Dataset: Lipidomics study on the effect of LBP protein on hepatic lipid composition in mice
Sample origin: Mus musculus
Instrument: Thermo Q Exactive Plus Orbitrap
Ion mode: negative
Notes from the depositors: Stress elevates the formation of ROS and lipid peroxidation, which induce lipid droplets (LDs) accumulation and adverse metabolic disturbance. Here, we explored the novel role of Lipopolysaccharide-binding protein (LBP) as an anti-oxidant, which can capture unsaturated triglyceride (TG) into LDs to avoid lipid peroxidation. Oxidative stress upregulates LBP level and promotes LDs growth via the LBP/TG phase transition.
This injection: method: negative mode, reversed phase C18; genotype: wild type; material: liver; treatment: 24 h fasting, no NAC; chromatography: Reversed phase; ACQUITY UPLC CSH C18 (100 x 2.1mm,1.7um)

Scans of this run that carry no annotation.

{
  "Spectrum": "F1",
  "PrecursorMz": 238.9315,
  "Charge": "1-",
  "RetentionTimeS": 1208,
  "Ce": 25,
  "peaks": [[102.9558,100],[144.9182,12],[147.1114,13],[148.9093,11],[151.1110,15],[154.0635,14],[164.8951,21],[177.0892,11],[195.1389,75],[201.1336,11],[206.9422,39],[229.8655,17]]
}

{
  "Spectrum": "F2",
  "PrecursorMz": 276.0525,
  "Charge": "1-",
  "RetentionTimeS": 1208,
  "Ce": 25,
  "peaks": [[181.8366,8],[181.8966,11],[197.2413,7],[203.7957,7],[208.0643,100]]
}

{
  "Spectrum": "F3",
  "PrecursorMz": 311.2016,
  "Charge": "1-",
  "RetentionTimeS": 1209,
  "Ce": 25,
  "peaks": [[75.0076,100],[124.0684,4],[227.8744,8],[255.2321,35],[269.2123,13],[280.9168,21],[289.1600,4],[295.2283,5],[301.2158,5]]
}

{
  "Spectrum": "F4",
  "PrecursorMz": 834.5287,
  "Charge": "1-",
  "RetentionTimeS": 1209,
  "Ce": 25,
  "peaks": [[80.9944,37],[144.9145,43],[227.0208,37],[227.0430,82],[283.2638,82],[301.2291,100],[303.2319,59],[491.5010,42]]
}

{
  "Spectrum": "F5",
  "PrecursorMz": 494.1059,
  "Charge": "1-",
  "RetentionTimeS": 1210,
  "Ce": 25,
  "peaks": [[110.9452,6],[115.8638,4],[220.8530,9],[222.8505,17],[231.9319,5],[258.0645,6],[456.1330,43],[458.1292,100],[494.1054,75]]
}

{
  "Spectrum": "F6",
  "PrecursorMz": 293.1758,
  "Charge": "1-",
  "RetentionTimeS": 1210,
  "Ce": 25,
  "peaks": [[193.1591,15],[208.0645,11],[220.1469,16],[221.1541,64],[236.0770,3],[236.1051,100],[236.1328,3],[249.1865,8],[293.1779,62]]
}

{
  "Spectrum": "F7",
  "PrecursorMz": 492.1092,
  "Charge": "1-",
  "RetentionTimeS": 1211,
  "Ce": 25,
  "peaks": [[162.8662,3],[171.8553,3],[213.0720,2],[220.8531,21],[230.0164,5],[301.2177,4],[306.1614,3],[439.1377,3],[456.1323,100],[492.1076,42]]
}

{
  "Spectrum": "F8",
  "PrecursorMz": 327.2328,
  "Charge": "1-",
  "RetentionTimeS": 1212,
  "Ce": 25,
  "peaks": [[75.0076,25],[89.9114,16],[275.8181,15],[283.2429,61],[301.2011,35],[301.2387,22],[327.2289,100]]
}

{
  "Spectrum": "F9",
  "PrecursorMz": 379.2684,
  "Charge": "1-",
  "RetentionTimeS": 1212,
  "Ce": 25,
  "peaks": [[88.0486,49],[110.0062,45],[168.0363,45],[192.8522,56],[227.8180,100],[301.2184,73]]
}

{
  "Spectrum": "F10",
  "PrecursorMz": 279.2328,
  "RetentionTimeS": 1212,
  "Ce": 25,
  "peaks": [[194.0482,2],[279.2325,100]]
}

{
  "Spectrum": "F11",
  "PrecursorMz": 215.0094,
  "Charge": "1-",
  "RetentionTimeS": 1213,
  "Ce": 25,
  "peaks": [[182.8588,1],[215.0093,100]]
}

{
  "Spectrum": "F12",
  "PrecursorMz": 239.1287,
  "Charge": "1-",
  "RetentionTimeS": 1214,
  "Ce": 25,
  "peaks": [[102.9557,100],[148.9077,14],[151.1121,16],[154.0636,20],[160.8411,29],[164.8943,20],[195.1010,23],[195.1384,98],[195.1741,18],[206.9417,50],[239.1271,88]]
}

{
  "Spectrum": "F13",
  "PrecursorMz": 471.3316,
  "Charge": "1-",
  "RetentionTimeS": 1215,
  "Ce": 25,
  "peaks": [[108.0214,45],[124.0274,49],[227.2009,47],[271.7584,43],[296.7000,49],[301.2032,100],[301.2426,96]]
}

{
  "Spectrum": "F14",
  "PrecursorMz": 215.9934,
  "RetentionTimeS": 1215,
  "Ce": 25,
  "peaks": [[125.8728,1],[144.0080,2],[157.8623,1],[215.9933,100]]
}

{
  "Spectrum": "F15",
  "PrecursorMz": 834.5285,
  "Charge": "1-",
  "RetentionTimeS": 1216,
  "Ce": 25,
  "peaks": [[265.1921,42],[275.7644,41],[301.2089,98],[303.2333,100],[463.4980,51],[467.3414,43],[610.4338,48],[624.0732,46],[766.5331,56]]
}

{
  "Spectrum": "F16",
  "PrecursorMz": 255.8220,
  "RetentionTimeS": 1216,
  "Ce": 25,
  "peaks": [[112.9845,4],[219.8450,100],[219.9492,3],[255.8223,7]]
}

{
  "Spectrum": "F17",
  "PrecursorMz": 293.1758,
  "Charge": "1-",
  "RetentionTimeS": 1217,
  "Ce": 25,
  "peaks": [[193.1594,17],[208.0644,14],[220.1461,16],[221.1289,2],[221.1541,70],[230.1007,3],[236.0765,2],[236.1050,100],[236.1325,2],[249.1850,8],[293.1776,55]]
}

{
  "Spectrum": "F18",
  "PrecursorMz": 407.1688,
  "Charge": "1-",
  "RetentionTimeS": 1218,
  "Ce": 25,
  "peaks": [[110.9510,32],[112.9844,100],[168.0578,34],[171.7999,39],[230.7683,43],[339.2000,58]]
}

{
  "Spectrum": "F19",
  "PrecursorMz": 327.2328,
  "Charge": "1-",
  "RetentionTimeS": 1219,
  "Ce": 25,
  "peaks": [[75.0075,46],[86.0672,21],[269.2115,32],[283.2439,100],[301.1996,27],[301.2343,48]]
}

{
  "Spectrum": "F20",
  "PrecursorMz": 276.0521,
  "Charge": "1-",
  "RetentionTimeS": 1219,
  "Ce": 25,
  "peaks": [[98.0915,4],[187.1632,4],[208.0645,100],[228.1993,6]]
}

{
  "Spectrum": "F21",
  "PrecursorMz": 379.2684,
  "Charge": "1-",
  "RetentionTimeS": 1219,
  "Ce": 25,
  "peaks": [[78.3346,65],[78.6724,78],[89.1253,62],[119.6004,66],[123.6098,61],[126.2237,77],[228.6340,100],[301.2235,84],[316.9608,79]]
}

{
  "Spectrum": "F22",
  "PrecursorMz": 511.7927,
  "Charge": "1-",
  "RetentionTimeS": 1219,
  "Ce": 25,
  "peaks": [[78.6719,76],[87.6572,93],[110.9393,87],[133.2612,74],[161.6154,75],[209.5033,90],[231.2980,100],[235.3226,82],[269.9885,92],[288.6857,77]]
}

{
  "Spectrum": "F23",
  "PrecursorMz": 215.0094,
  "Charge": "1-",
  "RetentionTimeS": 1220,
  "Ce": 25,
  "peaks": [[182.8595,1],[215.0093,100]]
}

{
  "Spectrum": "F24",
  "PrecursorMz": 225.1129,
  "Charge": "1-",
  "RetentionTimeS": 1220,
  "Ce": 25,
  "peaks": [[97.0289,10],[110.9402,12],[113.0380,12],[148.8993,19],[163.0754,15],[163.1117,13],[163.8871,38],[164.8947,74],[181.0862,19],[181.1229,28],[181.1595,12],[182.9946,12],[192.8893,52],[225.1129,100]]
}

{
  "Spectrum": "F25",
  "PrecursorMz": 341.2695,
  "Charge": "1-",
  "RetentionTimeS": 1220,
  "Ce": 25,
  "peaks": [[75.0075,100],[89.0234,27],[101.0234,22],[115.9203,24],[222.8409,24],[227.8304,46],[239.0405,39],[281.0881,42],[283.2648,35],[297.2430,79],[299.1001,21],[301.2133,30],[341.2725,34]]
}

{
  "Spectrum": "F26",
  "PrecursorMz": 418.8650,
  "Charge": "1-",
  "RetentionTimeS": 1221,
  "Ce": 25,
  "peaks": [[187.9423,100],[229.3955,90],[231.9308,56],[283.2627,70]]
}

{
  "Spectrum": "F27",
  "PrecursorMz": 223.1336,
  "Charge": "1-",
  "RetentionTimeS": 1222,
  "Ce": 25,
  "peaks": [[123.0802,7],[129.0839,6],[146.8976,40],[161.8851,58],[162.8928,100],[179.1069,15],[181.1219,11],[190.8879,83],[223.1337,49]]
}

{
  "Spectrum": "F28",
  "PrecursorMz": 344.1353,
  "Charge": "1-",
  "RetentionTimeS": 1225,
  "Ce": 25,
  "peaks": [[144.8932,30],[204.1420,28],[208.0645,100],[301.2057,37]]
}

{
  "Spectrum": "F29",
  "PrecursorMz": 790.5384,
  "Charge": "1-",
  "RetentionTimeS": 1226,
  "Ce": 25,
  "peaks": [[102.9564,42],[108.8948,42],[283.2663,79],[327.2322,100],[639.1495,44],[790.5452,60]]
}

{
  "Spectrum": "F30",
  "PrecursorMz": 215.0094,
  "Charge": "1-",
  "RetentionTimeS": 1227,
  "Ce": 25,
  "peaks": [[214.9606,1],[214.9700,1],[215.0092,100],[215.0481,1],[215.0584,1],[215.1274,1]]
}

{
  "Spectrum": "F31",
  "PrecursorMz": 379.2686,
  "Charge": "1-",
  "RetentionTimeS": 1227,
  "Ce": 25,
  "peaks": [[92.1140,30],[174.9550,84],[301.2213,100],[301.7830,30]]
}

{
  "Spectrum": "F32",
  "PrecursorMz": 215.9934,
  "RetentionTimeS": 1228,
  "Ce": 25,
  "peaks": [[144.0081,2],[215.9931,100]]
}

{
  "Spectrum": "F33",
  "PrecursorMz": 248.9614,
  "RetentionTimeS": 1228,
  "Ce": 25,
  "peaks": [[112.9846,100],[154.9730,13]]
}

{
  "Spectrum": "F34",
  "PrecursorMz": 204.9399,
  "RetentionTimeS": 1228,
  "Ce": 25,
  "peaks": [[113.0234,10],[131.0343,4],[161.0229,2],[161.0360,2],[162.8925,100],[204.9399,69]]
}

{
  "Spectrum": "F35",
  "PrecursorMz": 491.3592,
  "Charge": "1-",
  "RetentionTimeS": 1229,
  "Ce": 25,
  "peaks": [[82.0165,34],[119.9438,42],[139.1367,38],[155.0867,43],[168.0523,47],[301.2250,100]]
}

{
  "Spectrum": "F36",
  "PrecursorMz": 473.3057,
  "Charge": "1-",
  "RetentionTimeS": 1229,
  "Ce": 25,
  "peaks": [[84.8899,12],[179.8523,9],[250.8310,10],[301.2293,16],[337.1738,13],[473.3008,100]]
}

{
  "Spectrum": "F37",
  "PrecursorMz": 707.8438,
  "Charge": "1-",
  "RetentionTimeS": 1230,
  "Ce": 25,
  "peaks": [[79.9379,13],[102.9127,15],[112.9848,19],[231.9312,51],[233.0917,14],[299.9195,56],[301.2070,31],[301.2405,22],[367.9056,100]]
}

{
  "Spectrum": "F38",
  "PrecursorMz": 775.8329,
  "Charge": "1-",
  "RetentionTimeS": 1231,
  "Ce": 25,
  "peaks": [[168.0587,16],[231.9314,41],[239.2177,20],[299.9196,39],[301.2243,41],[304.7586,19],[367.9056,100],[435.8896,24]]
}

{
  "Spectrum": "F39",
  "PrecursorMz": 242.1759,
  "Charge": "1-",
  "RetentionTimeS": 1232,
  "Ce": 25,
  "peaks": [[137.8656,8],[174.9554,13],[225.1490,15],[242.1754,100]]
}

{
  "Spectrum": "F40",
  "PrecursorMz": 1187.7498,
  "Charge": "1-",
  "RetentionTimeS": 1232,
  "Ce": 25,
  "peaks": [[78.9578,48],[152.9951,98],[196.0450,26],[279.2326,52],[376.8698,31],[433.2378,38],[474.4940,29],[553.1698,30],[1187.7529,100]]
}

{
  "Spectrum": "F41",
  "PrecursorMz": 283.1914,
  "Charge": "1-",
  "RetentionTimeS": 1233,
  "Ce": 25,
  "peaks": [[110.9475,10],[191.8367,9],[215.0090,16],[221.1899,21],[240.8678,16],[265.1798,20],[283.1936,100]]
}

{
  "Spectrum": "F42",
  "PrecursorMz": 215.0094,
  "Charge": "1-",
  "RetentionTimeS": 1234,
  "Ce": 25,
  "peaks": [[214.9607,1],[215.0092,100],[215.0480,1],[215.0582,1],[215.1271,1]]
}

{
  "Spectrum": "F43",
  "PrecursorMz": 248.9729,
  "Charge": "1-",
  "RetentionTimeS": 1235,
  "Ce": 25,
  "peaks": [[112.9846,24],[248.9729,100]]
}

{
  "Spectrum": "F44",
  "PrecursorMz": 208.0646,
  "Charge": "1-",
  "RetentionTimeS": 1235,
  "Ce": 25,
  "peaks": [[163.9850,2],[164.1085,4],[208.0643,100]]
}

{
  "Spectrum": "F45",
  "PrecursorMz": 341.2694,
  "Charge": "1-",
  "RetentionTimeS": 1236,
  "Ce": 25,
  "peaks": [[75.0075,100],[129.9284,22],[168.0571,19],[281.0874,41],[283.2641,37],[297.2426,64]]
}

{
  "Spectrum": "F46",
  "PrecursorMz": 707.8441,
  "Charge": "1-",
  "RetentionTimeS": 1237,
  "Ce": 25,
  "peaks": [[112.9849,17],[181.9614,12],[231.9309,57],[262.7036,13],[299.9185,51],[323.9175,12],[367.9058,100],[435.8929,26]]
}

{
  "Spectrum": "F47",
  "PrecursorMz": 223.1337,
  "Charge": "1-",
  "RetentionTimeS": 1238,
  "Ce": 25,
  "peaks": [[135.0802,17],[146.8979,43],[161.8846,47],[162.8924,88],[165.0706,13],[179.0700,20],[179.1068,33],[181.1232,23],[190.8875,67],[197.2113,12],[223.1332,100]]
}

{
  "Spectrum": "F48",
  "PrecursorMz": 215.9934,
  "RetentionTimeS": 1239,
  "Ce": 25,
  "peaks": [[144.0081,2],[215.9930,100]]
}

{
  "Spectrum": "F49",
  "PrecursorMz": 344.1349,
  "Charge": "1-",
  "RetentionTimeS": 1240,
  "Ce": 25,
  "peaks": [[110.9437,43],[146.9978,37],[195.0709,34],[201.1635,31],[300.0063,67],[301.2116,100]]
}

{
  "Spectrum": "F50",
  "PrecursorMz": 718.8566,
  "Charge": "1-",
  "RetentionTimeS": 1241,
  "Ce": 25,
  "peaks": [[168.0560,36],[174.9545,87],[242.9429,100],[255.2323,33],[288.7910,30],[310.9312,73]]
}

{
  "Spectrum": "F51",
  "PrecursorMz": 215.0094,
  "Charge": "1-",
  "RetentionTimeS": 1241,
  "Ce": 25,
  "peaks": [[214.9609,1],[214.9702,1],[215.0092,100],[215.0483,1],[215.0585,1],[215.1279,1]]
}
